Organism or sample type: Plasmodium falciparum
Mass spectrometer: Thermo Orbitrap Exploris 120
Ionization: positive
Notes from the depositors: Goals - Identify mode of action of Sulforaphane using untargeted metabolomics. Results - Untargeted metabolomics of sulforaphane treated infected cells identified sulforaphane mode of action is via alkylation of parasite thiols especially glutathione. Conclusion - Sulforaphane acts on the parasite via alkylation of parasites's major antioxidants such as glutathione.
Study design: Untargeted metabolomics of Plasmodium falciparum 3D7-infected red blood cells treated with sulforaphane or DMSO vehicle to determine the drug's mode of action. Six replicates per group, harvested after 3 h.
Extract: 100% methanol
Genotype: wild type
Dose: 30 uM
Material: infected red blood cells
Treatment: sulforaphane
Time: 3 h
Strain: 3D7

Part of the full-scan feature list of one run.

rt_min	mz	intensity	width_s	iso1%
6.26	276.728	3.8e5	6	-
6.28	271.075	9.8e5	10	-
6.28	756.554	9.1e5	64	-
6.28	829.716	7.1e5	42	-
6.28	745.593	3.5e5	24	-
6.28	422.184	2.9e5	40	-
6.28	113.071	2.8e5	7	-
6.28	757.623	2.8e5	17	-
6.28	78.287	2.4e5	11	-
6.30	84.622	1.1e6	18	-
6.30	844.735	7.3e5	25	-
6.30	314.342	6.7e5	15	-
6.30	252.109	6.5e5	8	-
6.30	90.746	6.2e5	39	-
6.30	749.589	5.8e5	37	-
6.30	816.650	5.2e5	21	-
6.30	721.557	5.2e5	7	-
6.30	748.621	4.8e5	29	45
6.30	773.654	4.6e5	19	-
6.30	256.300	4.2e5	21	-
6.30	84.734	4.0e5	38	-
6.30	183.160	2.8e5	19	-
6.30	792.637	2.5e5	37	-
6.31	444.369	2.2e6	17	-
6.31	162.149	2.1e6	16	-
6.31	812.617	9.7e5	40	66
6.31	259.202	7.3e5	28	-
6.31	124.039	6.8e5	8	-
6.31	772.586	6.2e5	26	-
6.31	746.604	5.6e5	15	51
6.31	781.557	3.5e5	32	-
6.31	760.540	3.4e5	11	-
6.31	87.401	3.4e5	38	-
6.31	837.547	2.8e5	54	-
6.31	81.731	2.4e5	36	-
6.33	117.139	1.3e6	87	-
6.33	87.736	6.2e5	46	-
6.33	752.559	5.4e5	53	-
6.33	802.632	5.0e5	26	-
6.33	800.673	4.9e5	13	-
6.33	794.569	4.1e5	26	-
6.33	757.558	4.0e5	55	-
6.33	649.610	3.9e5	6	-
6.33	763.531	3.8e5	13	-
6.33	814.634	3.8e5	17	-
6.33	743.542	3.4e5	39	-
6.33	649.711	2.7e5	11	-
6.34	374.327	2.1e6	25	25
6.34	189.123	9.7e5	19	-
6.34	882.607	6.4e5	47	-
6.34	286.310	4.0e5	31	-
6.34	134.081	3.2e5	8	-
6.34	737.579	3.1e5	35	-
6.34	382.180	3.0e5	14	-
6.34	516.401	2.7e5	15	-
6.34	213.095	2.3e5	12	-
6.36	766.538	6.8e5	57	48
6.36	365.207	4.1e5	65	-
6.36	116.071	3.6e5	7	-
6.36	707.543	2.9e5	45	-
6.37	400.244	8.2e5	79	-
6.37	700.862	2.9e5	7	-
6.39	760.642	6.4e5	23	-
6.39	730.574	3.7e5	31	46
6.39	680.429	2.9e5	13	-
6.39	369.352	2.8e5	56	-
6.39	613.182	2.6e5	23	-
6.39	874.786	2.5e5	7	-
6.40	785.589	1.4e6	60	-
6.40	80.037	2.8e5	15	-
6.40	845.738	2.6e5	20	-
6.40	803.636	2.5e5	47	-
6.42	740.522	7.2e5	57	-
6.43	680.478	2.6e5	62	-
6.45	152.071	1.1e6	11	-
6.45	745.557	6.6e5	46	-
6.45	738.506	3.0e5	31	-
6.46	836.616	6.5e5	39	-
6.46	769.557	4.7e5	39	-
6.46	776.615	4.5e5	27	-
6.46	741.526	4.2e5	31	-
6.46	714.508	4.0e5	26	-
6.46	876.801	2.6e5	25	-
6.46	400.198	2.2e5	15	-
6.48	471.354	9.6e5	46	-
6.48	791.634	7.6e5	31	-
6.48	168.065	5.7e5	13	-
6.48	838.561	5.1e5	68	-
6.48	233.915	3.7e5	24	-
6.48	229.182	3.2e5	4	-
6.48	772.622	2.8e5	15	-
6.48	212.102	2.7e5	14	-
6.49	531.256	7.5e5	15	28
6.49	340.272	4.5e5	29	-
6.49	158.096	2.6e5	18	-
6.51	310.140	1.0e6	19	-
6.51	269.161	9.7e5	20	-
6.51	484.745	6.4e5	15	-
6.51	636.556	3.6e5	16	-
6.51	699.257	2.3e5	42	-
6.54	219.134	6.5e5	30	-
6.54	194.067	3.8e5	10	-
6.54	598.418	2.9e5	15	-
6.54	605.304	2.4e5	15	-
6.55	84.622	8.5e5	5	-
6.55	145.097	4.2e5	80	-
6.55	485.247	3.9e5	14	-
6.55	377.146	3.3e5	15	-
6.55	229.181	3.2e5	8	-
6.57	232.154	1.2e6	12	-
6.58	671.825	2.5e5	6	-
6.58	679.561	2.3e5	15	-
6.60	472.357	2.4e5	46	-
6.61	263.139	8.5e5	18	-
6.61	679.550	5.1e5	23	-
6.61	340.273	4.7e5	46	-
6.61	676.126	3.2e5	13	-
6.61	442.114	2.2e5	10	-
6.63	440.251	5.0e5	23	-
6.63	101.071	2.4e5	52	-
6.64	810.529	2.8e5	40	-
6.66	300.278	4.3e5	56	-
6.66	640.588	2.9e5	28	-
6.68	248.141	3.9e5	15	-
6.68	229.181	2.3e5	8	-
6.69	403.198	6.6e5	17	-
6.71	865.184	3.0e5	13	-
6.71	213.095	2.2e5	15	-
6.72	114.091	3.9e5	70	-
6.72	612.557	3.8e5	67	-
6.72	340.277	2.2e5	18	-
6.74	104.107	3.0e5	9	-
6.75	362.254	3.3e5	13	-
6.75	776.615	3.0e5	35	-
6.75	212.088	3.0e5	31	-
6.75	79.029	2.3e5	14	-
6.77	461.857	2.8e5	13	-
6.78	132.102	4.3e5	32	-
6.78	213.094	2.8e5	4	-
6.78	313.176	2.8e5	65	-
6.78	747.609	2.3e5	33	-
6.80	87.625	8.7e5	8	-
6.80	453.317	3.5e5	37	-
6.80	428.276	3.2e5	68	-
6.80	472.376	3.2e5	83	-
6.80	327.337	2.4e5	45	-
6.80	340.242	2.3e5	24	-
6.81	114.037	2.1e6	48	-
6.81	213.094	3.3e5	9	-
6.81	229.182	2.9e5	9	-
6.83	654.114	2.9e5	16	-
6.84	258.279	8.4e5	44	-
6.84	300.779	2.6e5	12	-
6.86	220.118	9.2e5	11	-
6.86	485.272	5.1e5	13	-
6.86	387.188	5.0e5	19	-
6.86	259.165	3.0e5	90	-
6.86	883.610	2.9e5	38	-
6.87	207.124	4.0e5	86	-
6.87	537.136	3.1e5	14	-
6.89	144.982	2.2e6	103	-
6.89	257.150	4.5e5	77	-
6.89	212.102	4.1e5	22	-
6.89	227.183	3.7e5	23	-
6.90	638.573	5.0e5	61	-
6.90	277.199	2.5e5	85	-
6.92	536.132	1.4e6	15	-
6.93	268.104	8.5e5	12	-
6.93	453.376	2.7e5	17	-
6.95	90.634	6.9e5	5	-
6.95	340.246	5.7e5	46	-
6.95	212.088	4.5e5	4	-
6.95	760.540	3.7e5	36	-
6.95	760.423	3.0e5	7	-
6.95	183.160	2.7e5	50	-
6.95	763.361	2.2e5	8	-
6.96	349.275	3.0e5	27	-
6.96	213.094	3.0e5	8	-
6.98	524.283	2.2e5	11	-
7.01	146.980	9.6e5	102	-
7.01	239.114	2.7e5	18	-
7.01	158.096	2.5e5	33	-
7.01	389.812	2.4e5	32	-
7.02	112.087	1.3e6	92	-
7.02	133.133	5.8e5	116	-
7.02	229.182	3.7e5	8	-
7.02	119.052	2.5e5	43	-
7.02	245.095	2.4e5	15	-
7.02	119.090	2.3e5	10	-
7.04	215.139	2.0e6	20	-
7.04	276.196	1.1e6	102	-
7.04	90.634	6.5e5	14	-
7.04	791.634	4.7e5	31	-
7.04	210.196	2.7e5	31	-
7.04	629.849	2.2e5	12	-
7.05	113.107	9.2e5	87	-
7.05	212.089	4.2e5	20	-
7.05	227.168	3.8e5	34	-
7.05	190.107	3.3e5	78	-
7.05	679.561	2.6e5	12	-
